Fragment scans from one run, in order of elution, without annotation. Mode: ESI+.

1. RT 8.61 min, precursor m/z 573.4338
{"msms": [[573.4334, 1000], [571.4080, 70], [220.0954, 17], [539.3793, 13], [541.4025, 10], [508.3520, 10], [509.3643, 8], [277.1185, 8], [540.3762, 7], [163.1507, 6]]}

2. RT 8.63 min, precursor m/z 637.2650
{"msms": [[637.2653, 1000], [550.2574, 500], [551.2570, 344], [491.2410, 252], [563.2252, 172], [501.2336, 114], [492.2466, 82], [535.2336, 76], [552.2636, 76], [635.4132, 59]]}

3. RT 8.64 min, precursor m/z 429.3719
{"msms": [[427.3395, 1000], [411.3635, 212], [397.2920, 203], [313.2721, 194], [429.3671, 161], [105.0708, 117], [283.2625, 108], [411.3150, 105], [215.1426, 99], [135.1159, 96]]}

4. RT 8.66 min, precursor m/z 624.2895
{"msms": [[624.2885, 1000], [622.0280, 504], [531.2393, 274], [550.2554, 250], [551.2644, 200], [559.2355, 190], [477.2252, 182], [549.2479, 138], [560.2355, 128], [605.2738, 126]]}

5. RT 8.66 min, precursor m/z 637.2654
{"msms": [[637.2640, 1000], [550.2554, 462], [551.2568, 280], [491.2414, 256], [492.2464, 128], [563.2253, 121], [535.3193, 74], [502.2394, 74], [501.2227, 70], [635.4178, 61]]}

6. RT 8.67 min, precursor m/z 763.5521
{"msms": [[763.5543, 1000], [761.4776, 290], [485.2851, 92], [759.4747, 86], [495.2823, 74], [459.3302, 69], [283.1649, 62], [105.0698, 61], [184.0758, 58], [761.3799, 58]]}

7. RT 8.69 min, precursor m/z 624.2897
{"msms": [[622.0281, 1000], [624.2889, 740], [532.2402, 241], [531.2437, 214], [550.2554, 201], [485.2266, 197], [551.2645, 191], [560.2389, 183], [559.2338, 160], [549.2498, 156]]}

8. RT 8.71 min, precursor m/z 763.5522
{"msms": [[763.5525, 1000], [761.4830, 86], [184.0721, 63], [760.6010, 51], [149.0925, 46], [380.2915, 45], [303.2288, 44], [403.3267, 40], [485.2773, 39], [251.1776, 38]]}

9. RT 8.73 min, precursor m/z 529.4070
{"msms": [[529.4069, 1000], [527.3784, 40], [508.5108, 29], [525.2639, 23], [527.5003, 23], [469.3590, 22], [513.3457, 22], [515.2443, 22], [527.1577, 15]]}

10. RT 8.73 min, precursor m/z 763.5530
{"msms": [[763.5519, 1000], [761.4789, 122], [759.6038, 86], [405.3450, 77], [449.2879, 77], [760.4855, 77], [177.1145, 64], [358.2997, 64], [679.4266, 63], [242.0605, 58]]}

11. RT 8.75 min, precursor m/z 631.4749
{"msms": [[631.4731, 1000], [147.0871, 84], [291.0970, 54]]}

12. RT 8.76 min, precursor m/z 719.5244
{"msms": [[719.5273, 1000], [717.4678, 69], [717.5124, 68], [715.5627, 60], [307.1555, 51], [698.5574, 51]]}

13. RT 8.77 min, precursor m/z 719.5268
{"msms": [[719.5264, 1000], [717.4138, 42], [715.5739, 38], [175.1078, 36], [716.5675, 35], [379.2648, 33], [335.1996, 32], [717.4763, 30]]}

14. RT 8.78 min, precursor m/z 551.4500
{"msms": [[549.2500, 1000], [476.2203, 277], [503.2436, 227], [461.1947, 162], [504.2472, 154], [521.2545, 117], [475.2119, 108], [477.2220, 101], [522.2531, 100], [549.4156, 91]]}

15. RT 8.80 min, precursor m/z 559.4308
{"msms": [[559.4329, 1000], [301.2064, 112], [557.4022, 81], [557.3300, 66], [530.3861, 51], [121.0673, 43], [269.1332, 42]]}

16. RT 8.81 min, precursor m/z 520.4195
{"msms": [[309.2781, 1000], [310.2807, 340], [507.4225, 271], [503.3926, 138], [311.2871, 103], [315.2959, 101], [504.3906, 75], [520.4138, 65], [505.4072, 64], [111.1208, 61]]}

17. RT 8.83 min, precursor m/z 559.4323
{"msms": [[559.4314, 1000], [557.3952, 143], [557.2476, 80], [145.1001, 77], [301.2129, 56], [199.1221, 51]]}

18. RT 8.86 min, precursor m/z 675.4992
{"msms": [[675.5027, 1000], [673.3919, 136], [673.4683, 92], [673.5539, 70], [173.1303, 69], [172.0951, 67], [357.2398, 65], [672.4201, 58], [191.1809, 55], [279.1784, 50]]}

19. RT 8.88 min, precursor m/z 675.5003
{"msms": [[675.5004, 1000], [673.3920, 57], [313.2520, 36], [672.4598, 34], [673.4781, 34], [329.1629, 29], [174.1342, 27], [258.2093, 24], [656.4002, 24]]}

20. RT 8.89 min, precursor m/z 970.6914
{"msms": [[970.6897, 1000], [967.6920, 504], [968.6949, 281], [967.6005, 81], [858.6151, 60], [967.5453, 53]]}

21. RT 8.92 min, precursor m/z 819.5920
{"msms": [[200.1647, 1000], [819.5909, 571], [201.1683, 251], [156.1391, 139], [802.5784, 114], [184.0725, 109], [397.3276, 86], [803.5551, 85], [817.4927, 78], [147.0810, 72]]}

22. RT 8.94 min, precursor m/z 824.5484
{"msms": [[824.5490, 1000], [200.1658, 316], [201.1672, 162], [275.1668, 94], [820.5931, 93], [821.5917, 80], [309.2464, 61], [293.1744, 59], [822.5926, 57], [202.1703, 57]]}

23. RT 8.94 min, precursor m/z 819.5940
{"msms": [[200.1654, 1000], [819.5936, 464], [201.1668, 233], [802.5637, 126], [156.1384, 116], [803.5690, 65], [144.1011, 59], [816.6323, 58], [133.1039, 49], [397.3281, 48]]}

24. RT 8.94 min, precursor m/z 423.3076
{"msms": [[423.3073, 1000], [405.3545, 106], [195.1226, 63]]}

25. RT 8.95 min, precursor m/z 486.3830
{"msms": [[486.3825, 1000], [254.1013, 283], [172.0993, 113]]}

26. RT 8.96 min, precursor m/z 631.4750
{"msms": [[631.4760, 1000], [498.2095, 31], [105.0690, 26], [628.5217, 20], [173.1268, 16], [397.3218, 14], [141.0575, 13], [497.1980, 12], [628.3867, 12], [499.2087, 11]]}

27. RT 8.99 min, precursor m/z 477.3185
{"msms": [[477.3184, 1000], [309.2779, 478], [310.2798, 166], [463.4017, 120], [475.3368, 84], [239.1454, 76], [460.3796, 70], [170.9981, 56], [121.1002, 53]]}

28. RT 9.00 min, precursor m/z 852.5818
{"msms": [[259.1693, 1000], [852.5823, 383], [260.1724, 135], [217.1610, 113], [303.1967, 64], [261.1742, 54], [218.1565, 47], [149.0951, 47], [849.6664, 41], [277.2085, 35]]}

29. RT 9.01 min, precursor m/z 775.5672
{"msms": [[200.1650, 1000], [775.5666, 194], [201.1680, 149], [156.1385, 70], [758.5413, 51], [759.5422, 43]]}

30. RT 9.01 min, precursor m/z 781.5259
{"msms": [[781.5261, 1000], [200.1635, 115], [201.1654, 67], [777.5759, 43], [202.1720, 33], [779.5636, 29], [779.5112, 28], [423.3261, 23], [275.1653, 23], [197.1349, 21]]}

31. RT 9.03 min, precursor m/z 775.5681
{"msms": [[200.1649, 1000], [775.5672, 208], [201.1679, 143], [758.5427, 92], [156.1374, 60], [759.5411, 36]]}

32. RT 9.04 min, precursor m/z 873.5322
{"msms": [[873.5317, 1000], [840.5370, 456], [841.5402, 223], [259.1685, 218], [869.5825, 155], [260.1719, 124], [798.4858, 122], [870.5847, 94], [362.2018, 80], [447.2758, 79]]}

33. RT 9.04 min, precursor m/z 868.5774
{"msms": [[259.1695, 1000], [868.5775, 608], [260.1718, 255], [305.2103, 240], [865.6237, 215], [249.1479, 139], [306.2148, 124], [161.0993, 114], [866.6136, 109], [293.1817, 95]]}

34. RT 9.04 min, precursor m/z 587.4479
{"msms": [[587.4489, 1000], [585.4179, 109], [239.1747, 87], [571.4384, 67], [584.3806, 67], [567.3961, 66], [399.3037, 58], [323.1828, 53], [179.1480, 52]]}

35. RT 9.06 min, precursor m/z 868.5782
{"msms": [[259.1692, 1000], [868.5738, 521], [219.1744, 206], [865.6257, 191], [305.2125, 150], [260.1721, 141], [275.1599, 140], [249.1459, 125], [175.0985, 111], [866.6295, 106]]}

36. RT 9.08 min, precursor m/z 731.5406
{"msms": [[200.1646, 1000], [731.5407, 255], [201.1676, 121], [714.5121, 106], [156.1376, 89], [715.5200, 38], [591.2648, 34]]}

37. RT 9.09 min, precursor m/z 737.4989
{"msms": [[737.5015, 1000], [200.1643, 119], [591.2601, 67], [201.1658, 49], [202.1690, 35], [733.5441, 34], [592.2593, 31], [147.1145, 27], [563.3490, 25], [312.2048, 25]]}

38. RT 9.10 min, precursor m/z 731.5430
{"msms": [[200.1656, 1000], [731.5428, 220], [201.1681, 136], [714.5156, 115], [156.1382, 66], [715.5190, 49]]}

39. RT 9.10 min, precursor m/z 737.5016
{"msms": [[737.5023, 1000], [201.1674, 51], [200.1651, 50], [733.5450, 35], [202.1736, 15], [716.5152, 12]]}

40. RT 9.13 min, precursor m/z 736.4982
{"msms": [[736.4977, 1000], [200.1646, 121], [201.1676, 68], [733.5455, 17], [734.5476, 16], [716.5209, 16], [715.5186, 16], [202.1728, 15], [156.1375, 12], [732.5475, 12]]}

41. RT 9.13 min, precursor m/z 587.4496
{"msms": [[587.4494, 1000], [585.4242, 197], [553.3943, 36], [220.0942, 20], [555.4082, 20], [554.3954, 12], [523.3829, 11], [260.1110, 11], [277.1197, 10], [584.4941, 9]]}

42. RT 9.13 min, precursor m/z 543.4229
{"msms": [[543.4223, 1000], [109.1016, 44], [291.1993, 37]]}

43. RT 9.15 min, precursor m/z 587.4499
{"msms": [[587.4500, 1000], [585.4241, 194], [553.3972, 46], [523.3846, 38], [220.0952, 23], [554.4005, 15], [555.4128, 14], [556.4146, 9], [555.5023, 9], [171.1161, 9]]}

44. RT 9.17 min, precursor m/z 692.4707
{"msms": [[692.4708, 1000], [689.5139, 72], [201.1671, 71], [200.1639, 68], [690.5237, 48], [672.4973, 38], [519.3258, 28], [671.5112, 21], [257.1300, 17], [639.1476, 16]]}

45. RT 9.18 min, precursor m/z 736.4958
{"msms": [[736.4979, 1000], [733.5418, 357], [734.5480, 166], [396.2440, 131], [200.1645, 121], [732.5508, 118], [201.1682, 95], [395.2435, 71], [734.4565, 70], [377.2309, 64]]}

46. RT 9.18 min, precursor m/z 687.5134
{"msms": [[200.1645, 1000], [687.5138, 235], [670.4892, 188], [201.1673, 114], [671.4942, 89], [156.1391, 49]]}

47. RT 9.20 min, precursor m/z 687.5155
{"msms": [[200.1647, 1000], [687.5139, 188], [670.4879, 164], [201.1682, 108], [671.4897, 74], [156.1380, 46]]}

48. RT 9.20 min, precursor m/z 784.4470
{"msms": [[579.3502, 1000], [784.4456, 976], [580.3524, 402], [581.3539, 100], [452.3060, 82], [780.5144, 81], [781.5263, 74], [611.3244, 63], [782.5278, 59], [451.2999, 53]]}

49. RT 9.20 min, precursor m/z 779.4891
{"msms": [[451.3042, 1000], [407.2798, 595], [206.1030, 518], [779.4943, 461], [471.3327, 444], [777.5695, 401], [200.1646, 383], [579.3471, 380], [131.0695, 375], [175.0961, 323]]}

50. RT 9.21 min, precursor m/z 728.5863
{"msms": [[200.1642, 1000], [725.4630, 177], [728.5884, 171], [714.5040, 145], [201.1682, 109], [726.4629, 87], [715.5140, 60], [233.1845, 54], [156.1393, 45], [397.2959, 41]]}

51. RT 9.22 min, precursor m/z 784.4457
{"msms": [[579.3491, 1000], [784.4454, 666], [580.3514, 340], [581.3555, 55], [175.0955, 40], [131.0701, 30]]}

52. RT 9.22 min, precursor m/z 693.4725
{"msms": [[693.4719, 1000], [690.5203, 45], [201.1624, 27], [200.1652, 23], [691.4693, 22], [673.5032, 21], [173.1329, 21], [442.2733, 21], [397.2888, 20], [202.1690, 19]]}

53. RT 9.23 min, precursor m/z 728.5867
{"msms": [[200.1636, 1000], [725.4583, 278], [714.5177, 217], [728.5895, 201], [726.4649, 120], [201.1665, 107], [133.0876, 70], [715.5123, 66], [156.1429, 63], [421.3557, 61]]}

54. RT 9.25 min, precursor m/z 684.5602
{"msms": [[200.1633, 1000], [670.4871, 193], [201.1668, 126], [671.4862, 112], [684.5611, 109], [271.2553, 95], [681.4214, 78], [175.1327, 73], [144.1032, 71], [235.1563, 62]]}

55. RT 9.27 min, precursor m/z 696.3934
{"msms": [[491.2976, 1000], [696.3947, 898], [492.3000, 361], [693.4697, 349], [261.1319, 227], [319.1190, 226], [692.4710, 170], [694.4811, 95], [493.3010, 87], [317.1021, 83]]}

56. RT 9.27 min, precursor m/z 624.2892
{"msms": [[622.0281, 1000], [624.2881, 708], [545.2528, 663], [605.2718, 400], [606.2715, 305], [546.2551, 277], [573.2505, 266], [200.1657, 203], [574.2406, 188], [271.2598, 163]]}

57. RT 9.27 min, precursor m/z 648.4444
{"msms": [[648.4430, 1000], [645.4840, 104], [646.4908, 71], [585.2368, 38], [200.1608, 38], [271.1473, 37], [310.1969, 28], [475.3019, 28], [646.3382, 26], [646.2653, 25]]}

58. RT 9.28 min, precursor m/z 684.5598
{"msms": [[200.1639, 1000], [684.5608, 491], [201.1695, 177], [670.4834, 159], [667.5347, 104], [177.1122, 102], [135.0787, 90], [668.5406, 74], [235.1612, 73], [171.1405, 60]]}

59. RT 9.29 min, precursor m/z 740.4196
{"msms": [[535.3245, 1000], [740.4197, 700], [536.3271, 285], [537.3298, 48], [567.2942, 36], [228.1463, 35], [736.4974, 32]]}

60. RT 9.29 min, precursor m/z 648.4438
{"msms": [[648.4438, 1000], [645.4897, 51], [646.4940, 32], [447.2715, 31], [201.1689, 20], [424.2178, 20], [200.1663, 19], [275.0918, 15], [206.1047, 12], [326.2021, 12]]}

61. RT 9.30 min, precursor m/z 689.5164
{"msms": [[689.5176, 1000], [200.1648, 434], [687.5160, 140], [670.4869, 94], [201.1658, 68], [206.1055, 63], [263.1467, 56], [671.4891, 48], [468.2439, 43], [686.5658, 39]]}

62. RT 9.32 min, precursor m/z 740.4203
{"msms": [[535.3244, 1000], [740.4193, 604], [536.3273, 281], [537.3282, 50], [567.2955, 50]]}

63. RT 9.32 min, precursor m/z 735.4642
{"msms": [[407.2773, 1000], [363.2526, 998], [535.3242, 963], [175.0962, 943], [427.3032, 816], [219.1216, 773], [206.1022, 640], [319.2257, 516], [131.0696, 350], [200.1633, 323]]}

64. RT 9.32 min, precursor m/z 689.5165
{"msms": [[689.5161, 1000], [200.1651, 417], [670.4879, 102], [687.5231, 68], [201.1675, 64], [687.4197, 32], [671.4912, 27], [173.1328, 22], [686.5745, 22], [219.1232, 21]]}

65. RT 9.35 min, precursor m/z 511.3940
{"msms": [[511.3965, 1000], [509.5762, 146], [231.1944, 108], [508.5740, 103], [337.2459, 83], [173.1519, 74], [427.3011, 52], [509.3758, 48]]}

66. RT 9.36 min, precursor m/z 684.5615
{"msms": [[684.5601, 1000], [200.1644, 623], [667.5339, 247], [417.3564, 169], [177.1111, 151], [670.4867, 139], [271.2645, 137], [668.5370, 126], [237.1744, 121], [156.1378, 104]]}

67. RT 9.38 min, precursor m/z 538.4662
{"msms": [[264.2683, 1000], [520.5092, 427], [521.5112, 227], [265.2726, 202], [521.4406, 136], [252.2697, 90], [299.2966, 90], [282.2781, 89], [502.4950, 80], [538.4675, 71]]}

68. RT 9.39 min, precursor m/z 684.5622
{"msms": [[684.5616, 1000], [200.1653, 339], [271.2622, 273], [667.5308, 166], [670.4837, 157], [177.1112, 141], [201.1644, 112], [475.3985, 102], [183.2104, 100], [377.3216, 94]]}

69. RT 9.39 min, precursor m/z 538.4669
{"msms": [[264.2679, 1000], [520.5083, 435], [521.4384, 259], [265.2720, 210], [521.5105, 202], [299.2931, 173], [522.5139, 123], [538.4698, 121], [252.2678, 120], [177.1119, 104]]}

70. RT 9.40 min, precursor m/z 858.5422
{"msms": [[858.5396, 1000], [233.1525, 241], [234.1572, 222], [854.5873, 106], [235.1608, 93], [231.1698, 60], [856.6010, 54], [855.5104, 51], [277.1823, 49], [856.5125, 45]]}

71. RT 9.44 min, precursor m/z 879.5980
{"msms": [[216.1423, 1000], [217.1441, 142], [879.5960, 121], [218.1370, 69], [160.0782, 32]]}

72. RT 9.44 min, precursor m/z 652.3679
{"msms": [[652.3675, 1000], [447.2706, 911], [448.2774, 262], [649.4506, 124], [650.4623, 88], [199.0916, 74], [387.2509, 71], [479.2424, 65], [449.2740, 55], [215.0883, 50]]}

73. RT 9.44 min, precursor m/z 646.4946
{"msms": [[646.4926, 1000], [206.1028, 165], [200.1638, 130], [644.2261, 118], [643.2354, 101], [175.0954, 78], [275.2048, 77], [643.4698, 75], [319.2272, 68], [191.1792, 59]]}

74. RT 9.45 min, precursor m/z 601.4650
{"msms": [[601.4620, 1000], [397.2932, 368], [343.1737, 367], [200.1633, 310], [325.1642, 225], [141.0540, 208], [344.1809, 143], [241.1422, 141], [582.4293, 106], [599.4441, 102]]}

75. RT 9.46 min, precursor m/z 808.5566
{"msms": [[233.1539, 1000], [808.5568, 316], [277.1795, 182], [234.1573, 109]]}

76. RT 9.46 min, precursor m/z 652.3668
{"msms": [[652.3660, 1000], [447.2723, 997], [448.2754, 375], [479.2443, 68], [649.4464, 64], [449.2785, 54], [343.2167, 48], [208.0966, 42], [217.1108, 42], [447.3488, 38]]}

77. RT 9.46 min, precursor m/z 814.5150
{"msms": [[814.5150, 1000], [233.1542, 160], [234.1568, 147], [235.1593, 127], [810.5579, 87], [812.5368, 81], [811.5688, 63], [184.0775, 44], [113.0603, 37], [277.1881, 36]]}

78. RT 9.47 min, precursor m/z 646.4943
{"msms": [[646.4928, 1000], [175.0946, 188], [206.1034, 137], [200.1635, 107], [227.1321, 60], [643.4117, 51], [644.2484, 47], [643.2241, 42], [247.0858, 41], [147.1210, 39]]}

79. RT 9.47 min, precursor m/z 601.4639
{"msms": [[601.4644, 1000], [397.2949, 246], [343.1748, 170], [325.1626, 152], [141.0548, 124], [241.1429, 108], [398.2990, 85], [582.4339, 69], [581.4033, 65], [119.0908, 64]]}

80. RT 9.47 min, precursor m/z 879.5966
{"msms": [[216.1406, 1000], [217.1430, 133], [160.0764, 127], [218.1374, 125], [877.4374, 82], [259.1674, 81], [813.4918, 78], [875.5449, 64], [251.1870, 52], [219.1386, 51]]}

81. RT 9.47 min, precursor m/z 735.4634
{"msms": [[733.5403, 1000], [535.3250, 316], [407.2799, 217], [206.1020, 191], [263.1513, 188], [363.2523, 175], [175.0973, 159], [427.3088, 157], [319.2249, 136], [513.3400, 128]]}

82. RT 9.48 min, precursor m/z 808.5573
{"msms": [[233.1544, 1000], [808.5568, 344], [277.1789, 216], [234.1573, 175], [278.1841, 35]]}

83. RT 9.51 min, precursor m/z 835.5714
{"msms": [[216.1423, 1000], [217.1449, 112], [835.5703, 105], [218.1411, 42]]}

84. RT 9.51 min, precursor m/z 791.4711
{"msms": [[791.4723, 1000], [543.2936, 236], [789.4733, 213], [489.2468, 207], [305.2105, 102], [306.2108, 98], [233.1543, 86], [243.0825, 75], [277.1801, 69], [490.2440, 66]]}

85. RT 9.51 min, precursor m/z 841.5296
{"msms": [[841.5294, 1000], [216.1424, 374], [651.4083, 235], [625.3902, 222], [218.1390, 195], [217.1436, 138], [219.1389, 95], [837.5616, 80], [838.5779, 74], [626.3999, 61]]}

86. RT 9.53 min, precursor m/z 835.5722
{"msms": [[216.1421, 1000], [835.5707, 112], [217.1446, 101], [218.1370, 41]]}

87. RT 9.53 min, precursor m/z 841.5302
{"msms": [[841.5339, 1000], [216.1419, 335], [625.3967, 270], [218.1416, 257], [651.4091, 208], [217.1448, 179], [233.1943, 90], [626.3865, 89], [838.5737, 85], [652.4174, 62]]}

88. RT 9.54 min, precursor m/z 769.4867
{"msms": [[769.4858, 1000], [233.1526, 260], [234.1545, 132], [765.5307, 94], [305.2136, 62], [767.5061, 59], [278.1834, 57], [133.1017, 52], [129.0688, 51], [311.2554, 48]]}

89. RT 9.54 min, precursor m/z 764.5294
{"msms": [[233.1542, 1000], [764.5303, 392], [277.1809, 180], [234.1582, 172], [577.5178, 50], [761.4930, 38], [235.1603, 34], [278.1832, 34], [761.5833, 33]]}

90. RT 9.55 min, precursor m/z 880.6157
{"msms": [[219.1739, 1000], [880.6177, 685], [305.2123, 393], [216.1423, 364], [220.1772, 259], [163.1128, 227], [249.1495, 187], [233.1886, 172], [277.2177, 141], [133.0854, 78]]}

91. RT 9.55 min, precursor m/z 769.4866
{"msms": [[769.4854, 1000], [233.1524, 189], [234.1565, 101], [767.5175, 67], [195.0023, 58], [765.5371, 54], [766.5367, 50], [201.1634, 43], [277.1786, 37], [578.5229, 36]]}

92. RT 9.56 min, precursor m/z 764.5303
{"msms": [[233.1529, 1000], [764.5285, 430], [234.1564, 286], [277.1813, 188], [278.1832, 91], [163.0358, 49], [761.5893, 44], [184.0727, 34], [315.1707, 33], [594.4162, 32]]}

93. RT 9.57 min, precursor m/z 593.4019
{"msms": [[593.4033, 1000], [419.2796, 59], [163.0382, 48], [337.1628, 48], [141.0564, 43], [211.2455, 39], [95.0852, 37], [579.4837, 35], [399.3024, 27], [343.2077, 23]]}

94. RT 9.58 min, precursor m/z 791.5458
{"msms": [[216.1432, 1000], [217.1452, 198], [791.5433, 112], [218.1386, 48]]}

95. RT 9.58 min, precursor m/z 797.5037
{"msms": [[797.5038, 1000], [607.3816, 266], [216.1414, 219], [581.3657, 197], [218.1381, 161], [217.1450, 150], [608.3828, 77], [582.3667, 68], [793.5467, 43], [219.1409, 38]]}

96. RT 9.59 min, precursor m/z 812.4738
{"msms": [[812.4741, 1000], [233.1548, 146], [809.5619, 126], [234.1581, 102], [808.5576, 93], [623.3499, 91], [277.1811, 79], [184.0790, 46], [624.3571, 36], [197.1292, 33]]}

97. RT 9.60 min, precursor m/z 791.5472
{"msms": [[216.1433, 1000], [217.1453, 180], [791.5450, 102], [218.1384, 65], [160.0786, 31]]}

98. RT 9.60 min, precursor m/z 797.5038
{"msms": [[797.5038, 1000], [581.3669, 260], [607.3832, 249], [216.1414, 202], [217.1443, 146], [218.1388, 136], [608.3842, 93], [582.3689, 76], [793.5417, 28], [219.1429, 24]]}

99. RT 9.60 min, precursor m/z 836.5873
{"msms": [[219.1743, 1000], [836.5895, 854], [249.1488, 269], [305.2103, 205], [163.1125, 157], [220.1778, 145], [216.1422, 112], [277.2167, 107], [233.1897, 81], [175.0739, 57]]}

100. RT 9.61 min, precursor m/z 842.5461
{"msms": [[842.5466, 1000], [219.1737, 84], [840.5319, 76], [838.5950, 63], [839.5878, 57], [220.1763, 56], [221.1813, 51], [163.1083, 36], [839.4778, 34], [249.1497, 26]]}

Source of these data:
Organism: Cyanobacteria
Mass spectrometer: maXis
Data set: Cyanobacteria Plate 32 33 34
